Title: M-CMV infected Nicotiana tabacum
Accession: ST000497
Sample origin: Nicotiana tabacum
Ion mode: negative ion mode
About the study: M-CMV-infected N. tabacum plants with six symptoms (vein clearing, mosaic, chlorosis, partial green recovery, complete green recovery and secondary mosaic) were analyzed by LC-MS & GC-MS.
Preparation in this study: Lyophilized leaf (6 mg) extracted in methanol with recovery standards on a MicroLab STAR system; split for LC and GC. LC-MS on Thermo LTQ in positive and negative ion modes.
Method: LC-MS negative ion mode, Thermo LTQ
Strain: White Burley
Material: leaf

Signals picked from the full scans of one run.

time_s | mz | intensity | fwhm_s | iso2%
186 | 730.3 | 1.9e3 | 3 | -
186 | 415.3 | 1.1e3 | 3 | -
186 | 484.6 | 6.3e2 | 6 | -
186 | 329.1 | 3.1e3 | 3 | -
186 | 479.3 | 1.9e3 | 3 | -
186 | 645.0 | 1.6e3 | 3 | -
186 | 730.5 | 9.2e2 | 5 | -
186 | 579.2 | 5.7e2 | 3 | -
187 | 683.2 | 1.3e3 | 2 | -
187 | 196.2 | 8.8e2 | 4 | -
187 | 236.1 | 7.7e2 | 3 | -
187 | 144.2 | 2.1e3 | 25 | -
187 | 393.2 | 2.0e3 | 5 | -
187 | 319.4 | 8.0e2 | 5 | -
187 | 455.0 | 7.9e2 | 3 | -
188 | 225.1 | 4.2e3 | 6 | -
188 | 206.9 | 3.5e3 | 5 | -
188 | 386.6 | 2.8e3 | 2 | -
188 | 869.3 | 2.5e3 | 2 | -
188 | 214.2 | 2.2e3 | 2 | -
188 | 423.3 | 2.1e3 | 4 | -
188 | 567.0 | 1.9e3 | 3 | 24
188 | 453.0 | 1.7e3 | 2 | -
188 | 315.2 | 1.3e3 | 2 | -
188 | 775.3 | 1.0e3 | 3 | -
188 | 525.8 | 7.0e2 | 4 | -
188 | 595.2 | 6.8e2 | 3 | -
188 | 603.2 | 5.7e2 | 6 | -
188 | 430.1 | 3.1e3 | 2 | -
188 | 450.1 | 2.4e3 | 3 | -
188 | 552.9 | 1.4e3 | 2 | -
188 | 409.4 | 1.2e3 | 4 | -
188 | 496.3 | 6.7e2 | 3 | -
188 | 643.1 | 5.9e2 | 5 | -
189 | 480.6 | 1.5e3 | 7 | -
189 | 851.2 | 1.3e3 | 2 | -
189 | 475.2 | 5.9e2 | 2 | -
189 | 425.2 | 3.4e3 | 4 | -
189 | 630.1 | 2.9e3 | 3 | -
189 | 632.1 | 2.7e3 | 3 | -
189 | 335.2 | 1.9e3 | 1 | -
189 | 628.3 | 9.3e2 | 4 | -
189 | 300.2 | 7.4e2 | 3 | -
190 | 429.2 | 2.5e3 | 3 | -
190 | 435.4 | 1.7e3 | 2 | -
190 | 673.3 | 1.4e3 | 2 | -
190 | 674.2 | 1.2e3 | 2 | -
190 | 417.3 | 1.2e3 | 3 | -
190 | 764.0 | 1.1e3 | 4 | -
190 | 305.1 | 1.1e3 | 4 | -
190 | 474.2 | 1.0e3 | 3 | -
190 | 391.2 | 9.8e2 | 5 | -
190 | 316.1 | 9.8e2 | 4 | -
190 | 282.2 | 8.6e2 | 4 | -
190 | 514.4 | 7.7e2 | 4 | -
190 | 549.1 | 6.7e2 | 2 | -
190 | 540.8 | 6.3e2 | 3 | -
190 | 455.3 | 5.9e2 | 5 | -
190 | 602.2 | 5.7e2 | 6 | -
190 | 484.1 | 4.2e3 | 2 | -
190 | 768.1 | 4.1e3 | 2 | -
190 | 280.1 | 3.7e3 | 2 | -
190 | 507.1 | 3.6e3 | 2 | -
190 | 770.0 | 3.4e3 | 2 | -
190 | 998.8 | 3.4e3 | 2 | -
190 | 278.0 | 3.3e3 | 2 | -
190 | 511.1 | 3.3e3 | 3 | -
190 | 287.8 | 3.3e3 | 2 | -
190 | 766.0 | 3.1e3 | 1 | -
190 | 754.1 | 3.0e3 | 2 | -
190 | 752.1 | 2.9e3 | 2 | -
190 | 289.8 | 2.8e3 | 2 | -
190 | 327.1 | 2.7e3 | 3 | -
190 | 996.8 | 2.6e3 | 2 | -
190 | 508.4 | 2.5e3 | 3 | -
190 | 515.1 | 2.5e3 | 3 | -
190 | 424.2 | 2.1e3 | 3 | -
190 | 428.1 | 1.7e3 | 2 | -
190 | 279.3 | 1.6e3 | 3 | -
190 | 526.1 | 1.3e3 | 3 | -
190 | 96.1 | 1.3e3 | 8 | -
190 | 773.9 | 1.3e3 | 2 | -
190 | 756.1 | 1.2e3 | 3 | -
190 | 527.1 | 1.1e3 | 3 | -
190 | 750.1 | 1.0e3 | 2 | -
190 | 528.2 | 9.1e2 | 4 | -
190 | 751.3 | 8.8e2 | 4 | -
190 | 710.1 | 8.3e2 | 2 | -
190 | 525.0 | 7.6e2 | 2 | -
190 | 303.2 | 7.2e2 | 3 | -
190 | 523.1 | 6.9e2 | 3 | -
191 | 521.1 | 2.6e3 | 3 | -
191 | 427.2 | 1.1e3 | 3 | -
191 | 776.8 | 1.0e3 | 2 | -
191 | 709.4 | 9.9e2 | 3 | -
191 | 819.3 | 9.0e2 | 3 | -
191 | 314.2 | 8.6e2 | 5 | -
191 | 706.2 | 8.5e2 | 7 | -
191 | 586.3 | 7.4e2 | 5 | -
191 | 734.5 | 6.6e2 | 3 | -
191 | 627.2 | 6.6e2 | 5 | -
191 | 306.2 | 5.9e2 | 6 | -
191 | 226.2 | 4.8e3 | 2 | -
191 | 914.9 | 2.9e3 | 3 | -
191 | 228.2 | 2.0e3 | 2 | -
191 | 361.2 | 1.8e3 | 3 | -
191 | 913.8 | 1.5e3 | 2 | -
191 | 629.5 | 1.3e3 | 5 | -
191 | 837.4 | 1.2e3 | 4 | -
191 | 543.2 | 1.1e3 | 2 | -
191 | 669.6 | 8.0e2 | 4 | -
191 | 658.1 | 7.4e2 | 4 | -
191 | 419.1 | 7.4e2 | 3 | -
191 | 712.1 | 7.1e2 | 9 | -
191 | 444.3 | 6.8e2 | 6 | -
191 | 704.3 | 6.7e2 | 6 | -
191 | 392.3 | 6.1e2 | 4 | -
191 | 350.3 | 5.9e2 | 7 | -
192 | 670.2 | 3.9e3 | 2 | -
192 | 725.4 | 2.8e3 | 2 | 19
192 | 236.5 | 1.3e3 | 6 | -
192 | 606.8 | 6.9e2 | 4 | -
192 | 466.2 | 5.9e2 | 8 | -
192 | 443.2 | 5.7e2 | 7 | -
192 | 686.3 | 1.2e3 | 2 | -
192 | 313.2 | 8.8e2 | 5 | -
193 | 229.2 | 3.2e3 | 3 | -
193 | 597.1 | 7.7e2 | 7 | -
193 | 405.1 | 6.8e2 | 2 | -
193 | 477.2 | 6.1e2 | 8 | -
193 | 467.3 | 2.4e3 | 3 | -
193 | 715.6 | 8.9e2 | 3 | -
193 | 983.3 | 8.4e2 | 6 | -
194 | 399.0 | 1.0e3 | 3 | -
194 | 436.9 | 6.2e2 | 5 | -
194 | 238.3 | 5.9e2 | 7 | -
194 | 693.3 | 4.7e3 | 3 | 20
194 | 236.9 | 1.8e3 | 6 | -
194 | 855.4 | 1.1e3 | 4 | -
194 | 346.3 | 9.0e2 | 4 | -
194 | 720.4 | 6.7e2 | 3 | -
194 | 296.2 | 6.3e2 | 3 | -
194 | 657.3 | 6.2e2 | 5 | -
194 | 612.4 | 6.1e2 | 3 | -
194 | 348.7 | 6.0e2 | 4 | -
195 | 573.1 | 3.2e3 | 3 | -
195 | 557.2 | 1.4e3 | 5 | -
195 | 815.3 | 9.9e2 | 3 | -
195 | 595.1 | 8.0e2 | 5 | -
195 | 447.3 | 7.4e2 | 6 | -
195 | 267.1 | 7.0e2 | 30 | -
195 | 451.3 | 2.3e3 | 3 | -
195 | 585.1 | 1.7e3 | 2 | -
195 | 373.4 | 1.5e3 | 4 | -
195 | 452.3 | 1.1e3 | 2 | -
195 | 357.1 | 9.1e2 | 4 | -
195 | 596.2 | 8.6e2 | 2 | -
195 | 456.3 | 7.3e2 | 3 | -
195 | 364.3 | 6.2e2 | 8 | -
195 | 607.3 | 5.8e2 | 10 | -
195 | 635.1 | 5.8e2 | 3 | -
196 | 684.4 | 3.2e3 | 2 | -
196 | 373.1 | 3.1e3 | 3 | 15
196 | 871.4 | 1.7e3 | 2 | -
196 | 480.3 | 1.0e3 | 3 | -
196 | 435.3 | 7.9e2 | 8 | -
196 | 512.8 | 5.8e2 | 2 | -
196 | 666.2 | 5.7e2 | 9 | -
196 | 381.3 | 3.4e3 | 3 | -
196 | 578.4 | 9.0e2 | 4 | -
196 | 272.9 | 8.0e2 | 4 | -
196 | 692.2 | 7.9e2 | 5 | -
196 | 678.6 | 6.5e2 | 4 | -
196 | 545.3 | 5.9e2 | 13 | -
197 | 730.4 | 3.1e3 | 3 | -
197 | 579.2 | 8.2e2 | 5 | -
197 | 706.5 | 7.1e2 | 7 | -
197 | 280.4 | 6.8e2 | 9 | -
197 | 593.5 | 5.8e2 | 5 | -
197 | 577.4 | 1.3e3 | 3 | -
197 | 642.6 | 6.4e2 | 4 | -
198 | 527.3 | 1.5e3 | 2 | -
198 | 353.1 | 1.3e3 | 3 | -
198 | 383.2 | 1.3e3 | 2 | -
198 | 502.2 | 1.1e3 | 4 | -
198 | 272.5 | 1.0e3 | 8 | -
198 | 450.1 | 7.3e2 | 5 | -
198 | 176.2 | 6.8e2 | 4 | -
198 | 475.3 | 4.2e3 | 1 | -
198 | 519.0 | 3.8e3 | 5 | -
198 | 339.2 | 7.1e2 | 12 | -
198 | 494.3 | 6.7e2 | 6 | -
198 | 493.3 | 6.6e2 | 8 | -
199 | 805.4 | 3.4e3 | 2 | -
199 | 429.1 | 3.3e3 | 2 | -
199 | 652.3 | 1.8e3 | 2 | -
199 | 723.3 | 1.6e3 | 2 | -
199 | 470.2 | 1.2e3 | 4 | -
199 | 330.2 | 7.4e2 | 3 | -
199 | 492.5 | 7.2e2 | 9 | -
199 | 549.2 | 6.8e2 | 10 | -
199 | 471.2 | 6.5e2 | 9 | -
199 | 626.5 | 6.2e2 | 2 | -
199 | 562.7 | 6.0e2 | 4 | -
199 | 675.4 | 5.7e2 | 10 | -
199 | 803.1 | 4.8e3 | 2 | -
199 | 381.2 | 2.7e3 | 3 | -
199 | 681.0 | 2.2e3 | 2 | -
199 | 279.2 | 1.5e3 | 3 | -
199 | 837.3 | 1.5e3 | 2 | -
199 | 416.4 | 1.1e3 | 3 | -
199 | 421.2 | 1.0e3 | 2 | -
199 | 400.7 | 8.2e2 | 3 | -
199 | 468.3 | 6.0e2 | 3 | -
200 | 194.1 | 6.5e2 | 13 | -
200 | 323.2 | 6.4e2 | 4 | -
200 | 559.3 | 6.2e2 | 4 | -
200 | 524.3 | 5.9e2 | 8 | -
200 | 231.1 | 1.1e3 | 18 | -
200 | 718.3 | 5.8e2 | 4 | -
200 | 386.5 | 5.7e2 | 11 | -
201 | 618.5 | 9.7e2 | 5 | -
201 | 720.3 | 9.6e2 | 2 | -
201 | 605.2 | 8.4e2 | 4 | -
201 | 707.4 | 7.1e2 | 4 | -
201 | 415.2 | 3.4e3 | 3 | -
201 | 250.8 | 2.1e3 | 14 | -
201 | 265.2 | 1.3e3 | 3 | -
201 | 698.2 | 1.2e3 | 3 | -
201 | 725.3 | 6.5e2 | 5 | -
202 | 417.3 | 3.4e3 | 2 | -
202 | 465.1 | 1.5e3 | 4 | -
202 | 264.3 | 1.4e3 | 7 | -
202 | 208.1 | 1.1e3 | 13 | -
202 | 441.2 | 1.0e3 | 3 | -
202 | 578.1 | 7.3e2 | 4 | -
202 | 322.2 | 6.8e2 | 2 | -
202 | 507.4 | 5.8e2 | 8 | -
203 | 520.8 | 4.4e3 | 2 | 13
203 | 249.1 | 2.6e3 | 3 | -
203 | 385.2 | 1.7e3 | 2 | -
203 | 717.3 | 1.0e3 | 4 | -
203 | 359.1 | 8.2e2 | 3 | -
203 | 606.3 | 5.9e2 | 10 | -
203 | 430.6 | 1.1e3 | 4 | -
203 | 312.9 | 9.0e2 | 3 | -
203 | 908.3 | 6.0e2 | 2 | -
203 | 667.4 | 5.9e2 | 9 | -
204 | 625.3 | 2.3e3 | 2 | -
204 | 144.2 | 2.0e3 | 15 | -
204 | 223.0 | 1.7e3 | 14 | -
204 | 693.2 | 9.7e2 | 4 | -
204 | 240.0 | 7.7e2 | 3 | -
204 | 615.3 | 6.8e2 | 12 | -
204 | 685.2 | 2.0e3 | 2 | -
204 | 300.2 | 2.0e3 | 2 | -
204 | 439.3 | 1.7e3 | 4 | -
205 | 237.0 | 1.0e3 | 9 | -
205 | 883.4 | 9.6e2 | 3 | -
205 | 259.0 | 7.5e2 | 4 | -
205 | 859.1 | 7.2e2 | 5 | -
205 | 488.4 | 1.2e3 | 7 | -
205 | 616.4 | 6.2e2 | 13 | -
205 | 445.2 | 6.0e2 | 4 | -
206 | 921.2 | 1.4e3 | 2 | -
206 | 819.2 | 1.3e3 | 2 | -
206 | 531.2 | 7.2e2 | 3 | -
206 | 428.4 | 6.6e2 | 5 | -
206 | 243.0 | 3.8e3 | 2 | -
206 | 245.0 | 3.6e3 | 2 | -
206 | 517.2 | 2.0e3 | 3 | -
206 | 206.3 | 1.5e3 | 4 | -
206 | 160.2 | 1.3e3 | 12 | -
206 | 533.1 | 1.1e3 | 2 | -
206 | 263.2 | 9.7e2 | 2 | -
206 | 619.1 | 8.5e2 | 3 | -
206 | 472.5 | 7.8e2 | 3 | -
206 | 313.2 | 6.2e2 | 17 | -
206 | 710.4 | 6.1e2 | 10 | -
206 | 947.3 | 5.9e2 | 8 | -
207 | 532.3 | 1.1e3 | 3 | -
207 | 569.3 | 9.8e2 | 5 | -
207 | 585.3 | 8.3e2 | 4 | -
207 | 258.6 | 7.4e2 | 11 | -
207 | 204.2 | 6.1e2 | 8 | -
207 | 343.3 | 2.7e3 | 4 | -
207 | 410.5 | 1.1e3 | 4 | -
207 | 836.6 | 9.7e2 | 5 | -
207 | 568.4 | 7.2e2 | 3 | -
207 | 553.1 | 7.2e2 | 11 | -
207 | 641.2 | 6.1e2 | 22 | -
207 | 490.5 | 5.7e2 | 5 | -
208 | 814.2 | 3.9e3 | 3 | 20
208 | 911.0 | 2.9e3 | 2 | -
208 | 491.0 | 2.7e3 | 3 | -
208 | 477.2 | 2.4e3 | 2 | -
208 | 775.3 | 1.6e3 | 3 | -
208 | 369.0 | 1.6e3 | 3 | -
208 | 402.2 | 1.5e3 | 2 | -
208 | 404.1 | 1.1e3 | 2 | -
208 | 317.3 | 1.0e3 | 4 | -
208 | 709.4 | 9.5e2 | 5 | -
208 | 495.1 | 8.6e2 | 4 | -
208 | 825.3 | 7.1e2 | 5 | -
208 | 433.2 | 6.9e2 | 11 | -
208 | 841.3 | 6.8e2 | 4 | -
208 | 642.4 | 6.4e2 | 5 | -
208 | 896.3 | 5.7e2 | 7 | -
208 | 142.2 | 3.7e3 | 3 | -
208 | 387.2 | 1.7e3 | 3 | -
208 | 252.1 | 1.7e3 | 3 | -
208 | 385.2 | 1.2e3 | 4 | -
208 | 609.2 | 6.0e2 | 4 | -
209 | 417.3 | 3.7e3 | 2 | -
209 | 254.5 | 2.0e3 | 53 | -
209 | 141.1 | 1.6e3 | 38 | -
209 | 192.3 | 1.0e3 | 8 | -
209 | 508.2 | 8.2e2 | 6 | -
209 | 447.1 | 7.2e2 | 8 | -
209 | 509.2 | 7.0e2 | 12 | -
209 | 623.5 | 6.4e2 | 5 | -
209 | 514.3 | 1.2e3 | 2 | -
209 | 353.1 | 8.7e2 | 5 | -
209 | 833.3 | 7.6e2 | 7 | -
209 | 750.3 | 6.0e2 | 6 | -
209 | 700.3 | 5.8e2 | 5 | -
209 | 661.3 | 5.7e2 | 7 | -
210 | 561.1 | 1.5e3 | 4 | -
210 | 578.3 | 1.2e3 | 3 | -
210 | 515.3 | 1.1e3 | 3 | -
210 | 325.2 | 8.1e2 | 10 | -
210 | 557.3 | 6.6e2 | 12 | -
210 | 584.3 | 6.4e2 | 7 | -
210 | 382.5 | 5.8e2 | 5 | -
210 | 538.1 | 5.7e2 | 4 | -
210 | 601.0 | 5.0e3 | 2 | 30
210 | 307.2 | 2.8e3 | 5 | -
210 | 337.1 | 2.3e3 | 2 | 24
210 | 516.5 | 1.9e3 | 1 | -
210 | 425.1 | 1.6e3 | 3 | -
210 | 381.2 | 1.3e3 | 3 | -
210 | 305.1 | 1.1e3 | 3 | -
210 | 525.4 | 1.0e3 | 3 | -
210 | 623.1 | 9.3e2 | 2 | -
210 | 579.2 | 9.1e2 | 2 | -
210 | 295.2 | 9.1e2 | 3 | -
210 | 429.3 | 7.4e2 | 7 | -
210 | 650.6 | 6.8e2 | 3 | -
210 | 272.4 | 5.9e2 | 4 | -
210 | 306.4 | 5.7e2 | 3 | -
211 | 484.2 | 2.6e3 | 2 | -
211 | 275.1 | 1.2e3 | 4 | -
211 | 600.4 | 7.2e2 | 3 | -
211 | 666.5 | 6.9e2 | 5 | -
211 | 489.3 | 6.8e2 | 9 | -
211 | 465.4 | 6.2e2 | 8 | -
211 | 549.2 | 3.5e3 | 3 | -
211 | 505.3 | 1.7e3 | 2 | -
211 | 486.3 | 1.5e3 | 2 | -
211 | 612.1 | 1.3e3 | 5 | -
211 | 684.4 | 1.1e3 | 5 | -
211 | 685.2 | 9.5e2 | 3 | -
212 | 647.2 | 2.8e3 | 2 | 23
212 | 624.7 | 2.4e3 | 5 | -
212 | 154.1 | 1.8e3 | 3 | -
212 | 86.2 | 1.1e3 | 6 | -
212 | 442.3 | 9.5e2 | 3 | -
212 | 669.2 | 8.9e2 | 3 | -
212 | 343.2 | 3.5e3 | 2 | -
212 | 646.4 | 1.0e3 | 3 | -
212 | 965.4 | 1.0e3 | 3 | -
212 | 345.2 | 8.4e2 | 3 | -
212 | 378.4 | 7.9e2 | 5 | -
212 | 328.4 | 6.9e2 | 7 | -
212 | 611.4 | 6.5e2 | 13 | -
212 | 427.1 | 6.0e2 | 13 | -
212 | 715.5 | 5.9e2 | 7 | -
213 | 884.5 | 1.2e3 | 2 | -
213 | 236.7 | 1.3e3 | 8 | -
213 | 686.4 | 1.1e3 | 2 | -
213 | 195.1 | 1.0e3 | 8 | -
213 | 314.4 | 8.2e2 | 8 | -
213 | 724.4 | 5.9e2 | 10 | -
213 | 472.3 | 5.8e2 | 4 | -
214 | 369.1 | 9.1e2 | 4 | -
214 | 548.9 | 6.4e2 | 4 | -
214 | 435.2 | 2.3e3 | 2 | -
214 | 286.2 | 8.5e2 | 5 | -
214 | 573.4 | 7.0e2 | 3 | -
214 | 689.3 | 6.7e2 | 4 | -
214 | 498.2 | 6.6e2 | 2 | -
214 | 643.3 | 6.0e2 | 6 | -
215 | 431.3 | 2.7e3 | 2 | -
215 | 507.5 | 2.2e3 | 2 | -
215 | 169.1 | 2.0e3 | 5 | -
215 | 584.7 | 1.6e3 | 3 | -
215 | 731.1 | 1.5e3 | 4 | -
215 | 688.3 | 7.5e2 | 7 | -
215 | 342.2 | 5.9e2 | 6 | -
215 | 490.4 | 3.8e3 | 3 | -
